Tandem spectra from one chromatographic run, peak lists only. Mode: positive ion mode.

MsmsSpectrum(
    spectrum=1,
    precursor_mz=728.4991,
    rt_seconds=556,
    peak_list=[(184.074, 5), (337.105, 58), (338.109, 11), (389.248, 6), (447.293, 6), (725.499, 18), (725.832, 20), (726.167, 16), (726.502, 8), (728.499, 100)]
)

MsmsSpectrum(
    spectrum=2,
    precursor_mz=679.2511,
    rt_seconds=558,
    peak_list=[(337.105, 44), (338.110, 8), (365.136, 100), (366.141, 22), (367.138, 3)]
)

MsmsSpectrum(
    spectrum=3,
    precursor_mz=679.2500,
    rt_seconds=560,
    peak_list=[(337.106, 44), (338.109, 9), (365.137, 100), (366.140, 23), (367.142, 2), (677.478, 2)]
)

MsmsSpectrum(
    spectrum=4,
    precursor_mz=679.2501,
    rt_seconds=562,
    peak_list=[(337.105, 43), (338.108, 11), (365.136, 100), (366.141, 21), (367.144, 3)]
)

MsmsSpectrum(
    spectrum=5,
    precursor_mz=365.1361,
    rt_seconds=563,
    peak_list=[(243.099, 12), (365.138, 100)]
)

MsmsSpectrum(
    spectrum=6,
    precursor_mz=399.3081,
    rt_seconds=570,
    peak_list=[(115.964, 11), (116.971, 5), (133.974, 4), (379.311, 7), (399.310, 100)]
)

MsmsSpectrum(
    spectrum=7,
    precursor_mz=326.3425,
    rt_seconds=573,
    peak_list=[(74.060, 7), (210.884, 9), (228.893, 8), (230.887, 6), (233.902, 17), (238.879, 9), (251.907, 14), (261.890, 13), (279.908, 6), (326.344, 100)]
)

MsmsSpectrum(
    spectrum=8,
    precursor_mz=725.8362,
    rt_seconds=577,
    peak_list=[(117.092, 7), (175.133, 6), (389.251, 8), (438.289, 12), (467.307, 10), (496.333, 7), (505.334, 7), (525.353, 8), (679.463, 8), (725.835, 100)]
)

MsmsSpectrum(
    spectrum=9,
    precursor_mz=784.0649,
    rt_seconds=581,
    peak_list=[(117.091, 25), (175.133, 22), (184.072, 100), (186.124, 19), (389.254, 26), (447.292, 37), (505.335, 27), (563.376, 20), (621.417, 20), (679.457, 19)]
)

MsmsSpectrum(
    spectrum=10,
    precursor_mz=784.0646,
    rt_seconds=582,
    peak_list=[(117.091, 21), (175.133, 19), (184.074, 100), (233.177, 26), (389.254, 20), (447.293, 27), (505.335, 28), (563.377, 25), (621.416, 24), (679.470, 16)]
)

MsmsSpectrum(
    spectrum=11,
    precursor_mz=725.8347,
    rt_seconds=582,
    peak_list=[(175.132, 6), (186.125, 7), (361.274, 6), (380.246, 6), (409.269, 5), (438.287, 6), (496.330, 10), (505.334, 6), (679.459, 7), (725.832, 100)]
)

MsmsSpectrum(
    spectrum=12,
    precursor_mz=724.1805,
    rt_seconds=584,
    peak_list=[(175.133, 67), (361.275, 83), (380.249, 82), (438.290, 99), (447.295, 79), (467.311, 100), (467.810, 92), (563.387, 72), (621.415, 97), (679.461, 79)]
)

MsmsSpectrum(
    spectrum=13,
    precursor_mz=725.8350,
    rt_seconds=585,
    peak_list=[(117.090, 7), (361.270, 7), (389.251, 6), (438.287, 8), (447.293, 6), (467.304, 8), (496.331, 9), (621.413, 7), (679.461, 7), (725.834, 100)]
)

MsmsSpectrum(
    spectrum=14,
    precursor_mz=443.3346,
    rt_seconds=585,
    peak_list=[(179.067, 4), (259.041, 3), (389.167, 4), (441.315, 4), (443.334, 100)]
)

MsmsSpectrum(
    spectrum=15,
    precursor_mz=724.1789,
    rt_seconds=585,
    peak_list=[(117.092, 81), (175.134, 100), (186.123, 65), (361.275, 95), (389.247, 64), (409.271, 85), (447.298, 91), (467.309, 92), (496.331, 88), (505.331, 66)]
)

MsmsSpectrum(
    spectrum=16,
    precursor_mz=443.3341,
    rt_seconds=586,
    peak_list=[(121.100, 3), (179.066, 5), (259.035, 4), (315.105, 5), (441.306, 6), (443.334, 100)]
)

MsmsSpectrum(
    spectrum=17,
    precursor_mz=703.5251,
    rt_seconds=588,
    peak_list=[(108.086, 4), (115.075, 3), (117.092, 9), (175.133, 11), (184.075, 32), (339.292, 16), (340.294, 4), (365.137, 100), (366.140, 14), (701.502, 5)]
)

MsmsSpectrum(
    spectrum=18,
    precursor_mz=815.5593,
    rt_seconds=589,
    peak_list=[(117.091, 6), (175.134, 4), (186.124, 4), (233.175, 4), (447.293, 6), (505.334, 5), (563.378, 4), (621.414, 4), (679.451, 3), (815.561, 100)]
)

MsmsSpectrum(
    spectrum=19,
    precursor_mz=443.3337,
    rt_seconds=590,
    peak_list=[(179.070, 4), (315.099, 5), (389.169, 9), (441.317, 9), (443.334, 100)]
)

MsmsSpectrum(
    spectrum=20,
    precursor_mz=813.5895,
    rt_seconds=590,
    peak_list=[(117.091, 57), (157.104, 47), (175.133, 49), (186.124, 50), (337.103, 100), (389.253, 58), (447.294, 86), (505.335, 54), (563.370, 47), (621.424, 41)]
)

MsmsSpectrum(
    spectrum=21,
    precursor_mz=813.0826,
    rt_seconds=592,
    peak_list=[(117.092, 76), (175.133, 83), (186.125, 84), (337.104, 85), (389.250, 75), (447.287, 98), (505.337, 77), (563.379, 93), (621.416, 93), (679.456, 100)]
)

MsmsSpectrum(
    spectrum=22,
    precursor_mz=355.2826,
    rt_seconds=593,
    peak_list=[(353.360, 8), (355.282, 100)]
)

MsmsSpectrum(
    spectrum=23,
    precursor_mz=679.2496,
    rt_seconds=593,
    peak_list=[(337.059, 2), (337.105, 54), (338.108, 9), (365.137, 100), (366.139, 22), (367.143, 4), (677.473, 3)]
)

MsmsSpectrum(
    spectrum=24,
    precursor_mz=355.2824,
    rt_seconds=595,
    peak_list=[(353.357, 5), (355.282, 100)]
)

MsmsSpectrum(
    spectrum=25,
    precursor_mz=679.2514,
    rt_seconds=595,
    peak_list=[(337.105, 52), (338.108, 11), (365.136, 100), (366.139, 22), (367.139, 2), (677.468, 4)]
)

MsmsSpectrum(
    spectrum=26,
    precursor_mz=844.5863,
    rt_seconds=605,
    peak_list=[(117.091, 5), (175.133, 5), (186.126, 6), (389.250, 5), (447.292, 7), (505.332, 6), (563.376, 5), (621.419, 7), (679.458, 5), (844.583, 100)]
)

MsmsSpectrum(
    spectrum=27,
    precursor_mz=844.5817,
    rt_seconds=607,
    peak_list=[(175.131, 4), (389.254, 5), (447.289, 7), (505.336, 6), (563.375, 7), (621.420, 6), (679.461, 5), (737.501, 5), (795.544, 5), (844.583, 100)]
)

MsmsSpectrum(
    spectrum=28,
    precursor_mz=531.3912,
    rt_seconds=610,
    peak_list=[(307.820, 6), (318.793, 9), (334.807, 8), (336.800, 11), (379.803, 10), (381.800, 14), (424.801, 7), (426.799, 18), (444.806, 7), (531.385, 100)]
)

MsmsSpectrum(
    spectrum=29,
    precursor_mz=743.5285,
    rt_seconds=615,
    peak_list=[(117.091, 100), (175.133, 83), (380.245, 66), (409.264, 84), (438.290, 75), (467.304, 77), (505.333, 77), (525.351, 66), (679.461, 63), (737.497, 78)]
)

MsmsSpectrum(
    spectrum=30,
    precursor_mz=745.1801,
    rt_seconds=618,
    peak_list=[(117.091, 6), (175.132, 7), (186.125, 9), (438.287, 9), (447.296, 9), (467.312, 8), (621.420, 6), (679.462, 8), (737.506, 7), (745.182, 100)]
)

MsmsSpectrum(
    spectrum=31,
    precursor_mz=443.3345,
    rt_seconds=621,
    peak_list=[(179.067, 5), (259.032, 3), (315.093, 5), (333.106, 4), (389.171, 7), (441.316, 4), (443.335, 100)]
)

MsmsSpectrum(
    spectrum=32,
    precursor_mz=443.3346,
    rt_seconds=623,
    peak_list=[(179.070, 3), (259.038, 3), (315.100, 7), (353.817, 3), (389.174, 3), (441.343, 5), (443.335, 100)]
)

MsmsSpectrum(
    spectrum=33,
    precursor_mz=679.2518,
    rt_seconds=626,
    peak_list=[(262.256, 3), (280.264, 3), (298.273, 3), (337.106, 50), (338.110, 11), (365.137, 100), (366.139, 20), (367.140, 3), (664.624, 5), (665.634, 2)]
)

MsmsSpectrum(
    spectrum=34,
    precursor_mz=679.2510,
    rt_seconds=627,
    peak_list=[(280.263, 4), (298.274, 2), (337.104, 46), (338.107, 9), (339.109, 3), (365.136, 100), (366.140, 23), (664.622, 4), (677.478, 3), (677.543, 2)]
)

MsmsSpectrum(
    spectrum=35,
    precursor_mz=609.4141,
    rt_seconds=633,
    peak_list=[(174.073, 7), (203.095, 9), (204.094, 8), (232.117, 6), (261.135, 7), (307.106, 6), (389.250, 6), (447.294, 9), (607.524, 11), (609.417, 100)]
)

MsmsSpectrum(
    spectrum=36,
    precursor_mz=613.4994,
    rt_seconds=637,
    peak_list=[(85.101, 4), (89.056, 4), (115.963, 5), (133.087, 4), (610.079, 13), (610.341, 11), (610.419, 7), (611.343, 7), (611.416, 4), (613.501, 100)]
)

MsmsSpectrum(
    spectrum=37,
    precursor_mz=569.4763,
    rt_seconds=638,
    peak_list=[(89.058, 3), (115.963, 4), (133.085, 8), (310.315, 4), (566.632, 7), (567.466, 6), (567.631, 4), (569.474, 100)]
)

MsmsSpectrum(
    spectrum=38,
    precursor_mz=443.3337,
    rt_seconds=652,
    peak_list=[(105.034, 4), (115.963, 4), (117.961, 5), (179.068, 8), (259.036, 3), (315.100, 5), (333.106, 3), (343.166, 3), (389.170, 10), (443.334, 100)]
)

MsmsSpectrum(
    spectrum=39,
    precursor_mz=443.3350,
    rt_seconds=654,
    peak_list=[(105.034, 6), (133.973, 3), (179.066, 6), (189.001, 4), (259.035, 4), (315.098, 3), (389.168, 7), (390.173, 4), (443.334, 100)]
)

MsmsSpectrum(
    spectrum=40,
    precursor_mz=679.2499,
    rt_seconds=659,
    peak_list=[(337.105, 53), (338.109, 7), (365.137, 100), (366.139, 23), (367.141, 3), (677.447, 2)]
)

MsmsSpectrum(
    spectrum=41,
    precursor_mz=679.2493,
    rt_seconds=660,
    peak_list=[(337.104, 47), (338.108, 11), (365.136, 100), (366.141, 28), (367.140, 4), (677.472, 2)]
)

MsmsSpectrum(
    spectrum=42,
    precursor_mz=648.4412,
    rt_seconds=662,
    peak_list=[(117.092, 10), (175.069, 8), (203.095, 10), (337.106, 89), (338.109, 13), (389.249, 9), (447.290, 14), (505.331, 9), (621.418, 8), (648.445, 100)]
)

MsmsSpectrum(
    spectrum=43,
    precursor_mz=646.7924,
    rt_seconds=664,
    peak_list=[(117.090, 18), (175.133, 27), (203.093, 26), (337.106, 100), (389.252, 29), (409.268, 24), (447.296, 23), (505.334, 26), (563.376, 28), (621.416, 17)]
)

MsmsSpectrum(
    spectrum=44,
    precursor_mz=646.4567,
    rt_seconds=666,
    peak_list=[(115.965, 17), (117.091, 24), (203.096, 20), (232.112, 23), (337.104, 100), (389.252, 18), (409.268, 19), (447.288, 18), (505.331, 26), (621.419, 20)]
)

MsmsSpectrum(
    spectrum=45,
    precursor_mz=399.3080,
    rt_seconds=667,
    peak_list=[(105.034, 2), (115.963, 11), (116.972, 5), (117.961, 5), (189.007, 4), (379.314, 3), (396.428, 3), (397.293, 3), (397.326, 3), (399.308, 100)]
)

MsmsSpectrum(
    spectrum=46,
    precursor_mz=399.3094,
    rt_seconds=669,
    peak_list=[(105.033, 3), (115.964, 11), (116.976, 2), (133.977, 8), (149.986, 3), (174.993, 2), (247.935, 3), (373.957, 3), (397.299, 3), (399.309, 100)]
)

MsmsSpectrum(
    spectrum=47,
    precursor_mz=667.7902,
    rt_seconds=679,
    peak_list=[(117.091, 8), (351.223, 5), (380.248, 5), (389.253, 8), (409.267, 7), (447.295, 7), (467.309, 5), (563.377, 8), (621.420, 6), (667.790, 100)]
)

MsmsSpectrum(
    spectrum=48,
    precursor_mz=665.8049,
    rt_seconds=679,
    peak_list=[(117.092, 31), (175.133, 33), (380.249, 35), (409.270, 41), (447.294, 59), (467.312, 39), (496.332, 34), (563.378, 38), (621.419, 34), (663.467, 100)]
)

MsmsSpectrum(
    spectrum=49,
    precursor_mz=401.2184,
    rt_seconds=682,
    peak_list=[(115.964, 15), (117.958, 14), (147.118, 15), (248.073, 17), (264.101, 13), (352.679, 86), (353.182, 28), (353.677, 36), (354.180, 20), (399.309, 100)]
)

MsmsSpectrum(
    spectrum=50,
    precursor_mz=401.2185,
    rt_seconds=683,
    peak_list=[(115.964, 15), (191.142, 21), (248.073, 23), (264.103, 24), (271.108, 15), (324.651, 16), (352.680, 71), (353.180, 41), (353.677, 27), (399.309, 100)]
)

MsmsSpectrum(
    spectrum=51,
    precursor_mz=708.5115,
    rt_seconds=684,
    peak_list=[(365.136, 100), (366.140, 28), (495.264, 16), (496.271, 7), (551.330, 23), (552.330, 10), (607.391, 23), (608.396, 13), (663.454, 21), (664.455, 13)]
)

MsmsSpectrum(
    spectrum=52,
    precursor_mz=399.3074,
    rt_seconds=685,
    peak_list=[(115.964, 16), (116.972, 9), (133.975, 7), (147.117, 5), (264.102, 4), (325.148, 5), (352.677, 11), (353.178, 4), (379.316, 4), (399.309, 100)]
)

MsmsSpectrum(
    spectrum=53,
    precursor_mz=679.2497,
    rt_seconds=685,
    peak_list=[(337.105, 46), (338.109, 8), (365.136, 100), (366.138, 22), (367.144, 3), (495.263, 6), (551.327, 9), (607.396, 8), (663.453, 6), (677.477, 3)]
)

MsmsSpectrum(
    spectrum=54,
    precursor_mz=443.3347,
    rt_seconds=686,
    peak_list=[(117.959, 4), (179.070, 7), (259.034, 4), (315.098, 8), (333.103, 5), (352.681, 22), (353.179, 5), (353.680, 7), (441.351, 5), (443.336, 100)]
)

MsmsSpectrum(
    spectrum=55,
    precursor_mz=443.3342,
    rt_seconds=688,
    peak_list=[(115.962, 5), (117.961, 3), (179.067, 5), (259.033, 4), (315.097, 6), (352.681, 6), (353.179, 5), (389.170, 8), (441.312, 4), (443.334, 100)]
)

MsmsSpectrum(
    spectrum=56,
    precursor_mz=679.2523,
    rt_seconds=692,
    peak_list=[(337.105, 40), (338.108, 7), (365.136, 100), (366.141, 18), (367.140, 3), (447.292, 2), (467.309, 3), (496.334, 3), (525.348, 2), (677.450, 3)]
)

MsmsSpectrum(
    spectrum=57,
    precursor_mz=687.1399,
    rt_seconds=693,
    peak_list=[(117.090, 5), (282.279, 7), (389.253, 6), (409.265, 5), (438.288, 6), (447.294, 6), (563.379, 7), (679.459, 7), (685.443, 8), (687.138, 100)]
)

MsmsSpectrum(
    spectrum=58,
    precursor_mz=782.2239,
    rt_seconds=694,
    peak_list=[(117.091, 80), (175.133, 88), (409.267, 87), (438.287, 67), (467.318, 63), (496.328, 65), (525.352, 61), (554.373, 66), (563.372, 60), (737.497, 100)]
)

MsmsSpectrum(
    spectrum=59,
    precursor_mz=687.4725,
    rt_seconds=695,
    peak_list=[(351.225, 9), (380.247, 8), (389.254, 11), (409.268, 11), (447.292, 11), (467.308, 8), (496.334, 9), (505.336, 9), (621.420, 11), (687.471, 100)]
)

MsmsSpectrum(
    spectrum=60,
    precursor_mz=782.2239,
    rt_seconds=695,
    peak_list=[(99.080, 92), (117.091, 69), (175.133, 67), (380.247, 77), (409.263, 90), (438.290, 100), (467.306, 69), (467.809, 90), (496.330, 96), (563.379, 67)]
)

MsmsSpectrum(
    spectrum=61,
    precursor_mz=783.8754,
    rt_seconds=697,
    peak_list=[(117.090, 9), (389.249, 6), (438.289, 16), (447.298, 7), (467.305, 7), (496.333, 13), (525.350, 7), (554.374, 8), (737.501, 10), (783.874, 100)]
)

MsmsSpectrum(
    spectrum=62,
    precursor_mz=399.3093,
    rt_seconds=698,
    peak_list=[(115.964, 12), (116.971, 4), (117.960, 5), (118.966, 4), (133.973, 6), (311.946, 2), (393.968, 3), (397.290, 3), (399.309, 100)]
)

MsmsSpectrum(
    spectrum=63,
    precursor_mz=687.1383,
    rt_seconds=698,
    peak_list=[(380.245, 7), (389.251, 7), (409.265, 5), (438.288, 7), (447.294, 7), (505.338, 6), (525.352, 7), (621.411, 6), (679.462, 6), (687.137, 100)]
)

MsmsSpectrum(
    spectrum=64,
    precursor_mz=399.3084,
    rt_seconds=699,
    peak_list=[(105.073, 3), (115.963, 10), (116.970, 4), (117.959, 5), (133.973, 9), (147.119, 3), (247.932, 3), (379.319, 3), (397.294, 4), (399.308, 100)]
)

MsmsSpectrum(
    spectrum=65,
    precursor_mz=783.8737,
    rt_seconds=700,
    peak_list=[(438.290, 11), (447.291, 8), (467.304, 11), (467.814, 7), (525.352, 9), (554.372, 8), (583.392, 8), (621.425, 9), (737.502, 7), (783.876, 100)]
)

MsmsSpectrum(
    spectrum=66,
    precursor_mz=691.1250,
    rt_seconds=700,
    peak_list=[(174.072, 8), (175.069, 7), (203.091, 7), (261.134, 8), (365.150, 9), (687.139, 14), (687.472, 100), (687.805, 55), (688.144, 28), (688.473, 13)]
)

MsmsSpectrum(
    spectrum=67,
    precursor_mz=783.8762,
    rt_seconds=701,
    peak_list=[(117.090, 8), (389.250, 9), (438.291, 11), (467.306, 8), (467.816, 7), (496.329, 7), (505.339, 8), (525.349, 7), (554.374, 7), (783.878, 100)]
)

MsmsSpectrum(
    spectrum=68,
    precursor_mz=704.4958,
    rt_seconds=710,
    peak_list=[(175.134, 3), (233.179, 3), (365.135, 100), (366.139, 16), (409.271, 3), (438.290, 2), (447.288, 4), (467.809, 3), (554.373, 3), (679.458, 3)]
)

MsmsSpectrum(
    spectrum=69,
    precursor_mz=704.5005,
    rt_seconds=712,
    peak_list=[(175.134, 5), (365.136, 100), (366.140, 15), (380.250, 7), (389.250, 4), (409.264, 5), (438.290, 6), (447.291, 5), (467.303, 4), (505.333, 4)]
)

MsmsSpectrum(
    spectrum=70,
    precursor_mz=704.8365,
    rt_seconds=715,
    peak_list=[(365.137, 100), (366.140, 13), (389.246, 5), (409.270, 5), (409.766, 4), (438.284, 9), (447.291, 5), (496.330, 8), (621.422, 5), (679.461, 6)]
)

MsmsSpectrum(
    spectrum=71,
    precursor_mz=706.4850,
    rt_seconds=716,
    peak_list=[(365.137, 86), (366.139, 19), (409.265, 5), (438.289, 8), (447.298, 6), (467.312, 6), (505.336, 6), (563.373, 5), (679.456, 5), (706.486, 100)]
)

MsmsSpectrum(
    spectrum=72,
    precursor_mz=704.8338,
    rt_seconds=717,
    peak_list=[(365.137, 100), (366.137, 10), (389.252, 6), (409.270, 8), (438.287, 6), (438.789, 6), (447.293, 6), (496.336, 6), (525.353, 9), (679.456, 6)]
)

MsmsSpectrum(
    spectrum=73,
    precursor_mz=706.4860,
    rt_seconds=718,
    peak_list=[(365.137, 68), (366.140, 12), (409.268, 5), (438.288, 5), (447.293, 5), (467.315, 5), (496.331, 4), (621.424, 5), (679.459, 5), (706.486, 100)]
)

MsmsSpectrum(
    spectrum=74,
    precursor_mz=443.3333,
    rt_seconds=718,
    peak_list=[(105.034, 3), (117.961, 5), (133.971, 3), (179.068, 6), (315.095, 5), (333.110, 4), (371.169, 4), (389.170, 7), (441.321, 4), (443.336, 100)]
)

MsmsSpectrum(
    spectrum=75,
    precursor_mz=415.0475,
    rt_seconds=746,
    peak_list=[(105.033, 23), (106.037, 5), (149.060, 100), (150.064, 8), (150.985, 10), (195.011, 9), (212.983, 10), (239.001, 20), (265.013, 6), (283.026, 23)]
)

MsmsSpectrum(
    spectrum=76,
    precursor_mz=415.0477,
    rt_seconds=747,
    peak_list=[(105.033, 32), (149.060, 100), (150.064, 8), (150.985, 13), (177.001, 7), (195.009, 5), (212.985, 14), (239.001, 23), (265.018, 6), (283.028, 21)]
)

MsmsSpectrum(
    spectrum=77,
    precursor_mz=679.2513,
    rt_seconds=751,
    peak_list=[(337.105, 58), (338.111, 10), (365.136, 100), (366.139, 23), (367.138, 4), (622.035, 2)]
)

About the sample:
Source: Homo sapiens
MS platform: maXis
Preparation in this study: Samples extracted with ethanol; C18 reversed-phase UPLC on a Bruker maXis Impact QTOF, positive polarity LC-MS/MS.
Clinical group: healthy late preterm infant
Method: C18 RP-UPLC maXis Impact positive mode
Material: oral cavity swab
Keywords: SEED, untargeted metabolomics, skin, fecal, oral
